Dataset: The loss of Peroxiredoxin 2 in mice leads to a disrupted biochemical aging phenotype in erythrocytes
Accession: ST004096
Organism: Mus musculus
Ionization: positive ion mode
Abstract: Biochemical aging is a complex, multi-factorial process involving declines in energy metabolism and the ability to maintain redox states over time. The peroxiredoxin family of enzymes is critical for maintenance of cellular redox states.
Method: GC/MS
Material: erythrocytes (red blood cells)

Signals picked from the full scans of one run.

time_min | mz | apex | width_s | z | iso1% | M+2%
4.11 | 125.2 | 9.2e4 | 1 | - | - | -
4.11 | 55.1 | 8.8e4 | 1 | - | - | -
4.12 | 146.3 | 1.5e5 | 2 | - | - | -
4.12 | 103.1 | 1.1e5 | 1 | - | - | -
4.12 | 96.1 | 9.6e4 | 2 | - | - | -
4.12 | 68.1 | 8.1e4 | 1 | - | - | -
4.12 | 110.2 | 8.0e4 | 1 | - | - | -
4.12 | 100.9 | 6.5e4 | 2 | - | - | -
4.12 | 205.6 | 6.8e4 | 5 | - | - | -
4.13 | 187.8 | 1.4e5 | 2 | - | - | -
4.13 | 170.1 | 1.1e5 | 3 | - | - | -
4.13 | 85.1 | 9.7e4 | 1 | - | - | -
4.15 | 206.4 | 1.7e5 | 4 | - | - | -
4.15 | 295.3 | 1.2e5 | 1 | - | - | -
4.15 | 70.9 | 7.1e4 | 1 | - | - | -
4.16 | 189.2 | 9.9e4 | 2 | - | - | -
4.16 | 169.8 | 9.0e4 | 3 | 1 | 17 | -
4.18 | 133.1 | 1.3e5 | 3 | - | - | -
4.19 | 59.2 | 1.6e5 | 2 | 1 | 7 | -
4.19 | 145.8 | 7.2e4 | 4 | - | - | -
4.20 | 318.2 | 1.4e5 | 1 | 1 | 29 | 20
4.20 | 225.0 | 1.1e5 | 1 | - | - | -
4.20 | 209.4 | 6.8e4 | 1 | - | - | -
4.20 | 187.6 | 9.9e4 | 2 | - | - | -
4.21 | 65.7 | 9.9e4 | 2 | - | - | -
4.21 | 130.1 | 8.9e4 | 2 | - | - | -
4.22 | 115.1 | 1.3e5 | 1 | - | - | -
4.22 | 58.2 | 1.2e5 | 2 | - | - | -
4.22 | 100.3 | 1.2e5 | 1 | - | - | -
4.22 | 146.2 | 9.2e4 | 3 | - | - | -
4.22 | 174.1 | 8.5e4 | 2 | - | - | -
4.22 | 85.1 | 7.6e4 | 2 | - | - | -
4.22 | 56.1 | 1.0e5 | 3 | - | - | -
4.23 | 282.2 | 7.5e4 | 1 | - | - | -
4.23 | 70.0 | 6.5e4 | 2 | - | - | -
4.24 | 96.1 | 6.7e4 | 7 | - | - | -
4.25 | 117.1 | 8.6e4 | 2 | - | - | -
4.25 | 242.2 | 7.0e4 | 2 | - | - | -
4.26 | 169.7 | 7.6e4 | 2 | - | - | -
4.28 | 65.8 | 1.1e5 | 2 | - | - | -
4.28 | 66.2 | 9.5e4 | 3 | - | - | -
4.30 | 57.1 | 2.2e5 | 1 | - | - | -
4.30 | 78.1 | 1.0e5 | 1 | - | - | -
4.31 | 84.1 | 8.5e4 | 5 | - | - | -
4.31 | 295.1 | 7.8e4 | 1 | - | - | -
4.32 | 209.1 | 1.3e5 | 4 | - | - | -
4.32 | 205.5 | 1.0e5 | 1 | - | - | -
4.33 | 206.6 | 1.9e5 | 3 | - | - | -
4.34 | 86.3 | 1.3e5 | 1 | - | - | -
4.34 | 173.1 | 1.2e5 | 1 | - | - | -
4.35 | 78.1 | 8.3e4 | 2 | - | - | -
4.36 | 187.0 | 1.5e5 | 2 | - | - | -
4.36 | 217.7 | 1.0e5 | 2 | - | - | -
4.36 | 114.0 | 8.8e4 | 2 | - | - | -
4.36 | 104.0 | 8.4e4 | 1 | - | - | -
4.36 | 151.2 | 8.1e4 | 2 | - | - | -
4.36 | 94.8 | 6.9e4 | 3 | - | - | -
4.36 | 70.1 | 3.4e5 | 1 | - | - | -
4.36 | 60.1 | 3.3e5 | 2 | - | - | -
4.36 | 103.0 | 3.1e5 | 2 | - | - | -
4.36 | 203.1 | 2.6e5 | 1 | - | - | -
4.36 | 175.2 | 2.6e5 | 1 | - | - | -
4.36 | 51.2 | 2.5e5 | 1 | - | - | -
4.36 | 69.0 | 2.3e5 | 7 | - | - | -
4.36 | 143.2 | 1.8e5 | 2 | - | - | -
4.36 | 105.1 | 1.7e5 | 1 | - | - | -
4.36 | 53.0 | 1.6e5 | 1 | - | - | -
4.36 | 112.8 | 1.6e5 | 1 | - | - | -
4.36 | 113.6 | 1.3e5 | 2 | - | - | -
4.36 | 54.0 | 1.1e5 | 1 | - | - | -
4.36 | 85.0 | 1.1e5 | 1 | - | - | -
4.36 | 99.0 | 9.1e4 | 2 | - | - | -
4.36 | 204.2 | 8.5e4 | 1 | - | - | -
4.36 | 61.9 | 8.1e4 | 1 | - | - | -
4.36 | 150.8 | 7.4e4 | 3 | - | - | -
4.36 | 185.9 | 7.0e4 | 1 | - | - | -
4.36 | 111.5 | 6.5e4 | 1 | - | - | -
4.37 | 86.1 | 1.2e5 | 3 | - | - | -
4.38 | 206.1 | 8.6e4 | 2 | - | - | -
4.38 | 146.4 | 1.7e5 | 2 | - | - | -
4.41 | 209.1 | 8.1e4 | 3 | - | - | -
4.42 | 206.5 | 2.0e5 | 4 | - | - | -
4.43 | 133.1 | 9.6e4 | 2 | - | - | -
4.43 | 103.1 | 7.0e4 | 2 | - | - | -
4.44 | 145.7 | 1.1e5 | 2 | - | - | -
4.45 | 120.2 | 1.1e5 | 1 | - | - | -
4.46 | 317.8 | 8.0e4 | 2 | - | - | -
4.46 | 100.1 | 1.1e5 | 3 | - | - | -
4.46 | 59.1 | 1.1e5 | 5 | - | - | -
4.46 | 151.2 | 9.5e4 | 1 | - | - | -
4.46 | 189.0 | 9.5e4 | 3 | - | - | -
4.46 | 221.0 | 7.2e4 | 2 | - | - | -
4.47 | 188.1 | 3.3e5 | 1 | 1 | 20 | 21
4.47 | 193.1 | 1.5e5 | 1 | - | - | -
4.47 | 318.3 | 1.4e5 | 2 | - | - | -
4.47 | 242.1 | 9.4e4 | 1 | - | - | -
4.47 | 272.2 | 9.0e4 | 1 | - | - | -
4.47 | 226.2 | 7.5e4 | 1 | - | - | -
4.47 | 144.1 | 6.9e4 | 1 | - | - | -
4.47 | 227.2 | 6.7e4 | 1 | - | - | -
4.47 | 225.3 | 2.4e5 | 2 | - | - | -
4.47 | 102.4 | 1.5e5 | 2 | - | - | -
4.48 | 131.0 | 8.0e4 | 3 | - | - | -
4.48 | 281.2 | 1.3e5 | 3 | - | - | -
4.48 | 280.9 | 1.0e5 | 2 | - | - | -
4.49 | 209.2 | 8.4e4 | 2 | - | - | -
4.49 | 96.1 | 1.0e5 | 2 | - | - | -
4.49 | 282.5 | 7.0e4 | 2 | - | - | -
4.50 | 133.2 | 1.2e5 | 1 | - | - | -
4.50 | 132.1 | 9.5e4 | 1 | - | - | -
4.50 | 118.2 | 1.0e5 | 2 | - | - | -
4.51 | 116.1 | 6.8e4 | 1 | - | - | -
4.52 | 100.1 | 8.6e4 | 1 | - | - | -
4.53 | 206.5 | 8.6e4 | 1 | - | - | -
4.55 | 78.0 | 7.4e4 | 10 | - | - | -
4.55 | 205.8 | 7.2e4 | 2 | - | - | -
4.55 | 148.8 | 6.9e4 | 2 | - | - | -
4.58 | 68.1 | 8.5e4 | 2 | - | - | -
4.58 | 191.6 | 1.0e5 | 2 | - | - | -
4.58 | 55.2 | 8.8e4 | 3 | - | - | -
4.60 | 267.2 | 7.9e4 | 1 | - | - | -
4.61 | 216.5 | 2.3e5 | 1 | - | - | -
4.61 | 51.1 | 7.9e4 | 2 | - | - | -
4.61 | 116.1 | 7.8e4 | 2 | - | - | -
4.61 | 131.1 | 2.8e5 | 1 | - | - | -
4.61 | 145.4 | 2.3e5 | 2 | - | - | -
4.61 | 59.1 | 1.7e5 | 2 | - | - | -
4.61 | 189.1 | 1.7e5 | 1 | - | - | -
4.61 | 133.0 | 1.6e5 | 1 | 1 | 14 | -
4.61 | 58.1 | 1.4e5 | 1 | - | - | -
4.61 | 132.3 | 1.3e5 | 1 | - | - | -
4.61 | 71.1 | 1.0e5 | 2 | - | - | -
4.61 | 52.2 | 9.5e4 | 1 | - | - | -
4.61 | 144.4 | 8.2e4 | 1 | - | - | -
4.62 | 145.0 | 1.6e5 | 2 | - | - | -
4.62 | 57.1 | 8.8e4 | 1 | - | - | -
4.64 | 190.2 | 6.6e4 | 4 | - | - | -
4.65 | 163.1 | 1.6e5 | 1 | - | - | -
4.65 | 208.1 | 1.8e5 | 4 | - | - | -
4.66 | 120.2 | 9.8e4 | 3 | - | - | -
4.67 | 187.8 | 9.9e4 | 2 | - | - | -
4.68 | 193.1 | 9.2e4 | 6 | - | - | -
4.69 | 146.1 | 1.2e5 | 1 | - | - | -
4.69 | 118.0 | 6.7e4 | 1 | - | - | -
4.70 | 203.0 | 2.8e5 | 2 | 1 | 15 | 28
4.70 | 101.1 | 2.7e5 | 1 | - | - | -
4.70 | 116.2 | 1.5e5 | 1 | - | - | -
4.70 | 71.1 | 1.3e5 | 1 | - | - | -
4.70 | 187.4 | 1.1e5 | 1 | - | - | -
4.70 | 103.1 | 9.4e4 | 1 | - | - | -
4.70 | 61.1 | 8.8e4 | 1 | - | - | -
4.70 | 102.1 | 8.3e4 | 1 | - | - | -
4.70 | 60.2 | 8.3e4 | 1 | - | - | -
4.70 | 140.7 | 7.9e4 | 1 | - | - | -
4.70 | 115.2 | 7.9e4 | 1 | - | - | -
4.70 | 99.7 | 6.9e4 | 2 | - | - | -
4.70 | 141.5 | 8.9e4 | 2 | - | - | -
4.71 | 96.1 | 6.9e4 | 1 | - | - | -
4.72 | 64.0 | 7.1e4 | 1 | - | - | -
4.72 | 97.2 | 6.6e4 | 2 | - | - | -
4.73 | 206.7 | 3.1e5 | 1 | - | - | -
4.73 | 79.0 | 2.9e5 | 1 | - | - | -
4.73 | 129.4 | 2.2e5 | 2 | - | - | -
4.73 | 169.4 | 2.2e5 | 1 | - | - | -
4.73 | 270.2 | 2.1e5 | 1 | 1 | 27 | -
4.73 | 81.0 | 1.4e5 | 2 | - | - | -
4.73 | 82.2 | 1.3e5 | 2 | - | - | -
4.73 | 97.0 | 1.2e5 | 1 | - | - | -
4.73 | 269.2 | 1.1e5 | 1 | - | - | -
4.73 | 195.0 | 1.1e5 | 1 | - | - | -
4.73 | 62.1 | 1.0e5 | 1 | - | - | -
4.73 | 185.2 | 7.5e4 | 1 | - | - | -
4.73 | 51.1 | 7.3e4 | 1 | - | - | -
4.73 | 268.3 | 6.8e4 | 1 | - | - | -
4.73 | 99.1 | 3.3e5 | 2 | - | - | -
4.73 | 131.1 | 2.1e5 | 3 | - | - | -
4.73 | 119.3 | 1.8e5 | 2 | - | - | -
4.73 | 68.2 | 1.6e5 | 1 | - | - | -
4.73 | 50.4 | 1.6e5 | 2 | - | - | -
4.73 | 104.1 | 1.5e5 | 2 | - | - | -
4.73 | 107.1 | 1.4e5 | 1 | - | - | -
4.73 | 126.0 | 1.3e5 | 2 | - | - | -
4.73 | 53.1 | 1.1e5 | 2 | - | - | -
4.73 | 195.8 | 1.1e5 | 2 | - | - | -
4.73 | 60.1 | 9.0e4 | 2 | - | - | -
4.73 | 90.0 | 7.2e4 | 1 | - | - | -
4.73 | 135.1 | 6.9e4 | 2 | - | - | -
4.73 | 253.5 | 6.9e4 | 2 | - | - | -
4.73 | 52.1 | 6.6e4 | 3 | - | - | -
4.74 | 112.7 | 1.8e5 | 2 | - | - | -
4.74 | 267.1 | 9.2e4 | 3 | - | - | -
4.74 | 91.1 | 8.0e4 | 1 | - | - | -
4.75 | 66.1 | 2.7e5 | 1 | - | - | -
4.75 | 133.0 | 2.6e5 | 1 | - | - | -
4.75 | 114.1 | 2.5e5 | 2 | - | - | -
4.75 | 218.1 | 2.1e5 | 1 | 1 | 9 | -
4.75 | 101.2 | 1.5e5 | 1 | - | - | -
4.75 | 189.3 | 1.4e5 | 2 | - | - | -
4.75 | 102.0 | 1.0e5 | 3 | - | - | -
4.75 | 100.1 | 3.4e5 | 1 | - | - | -
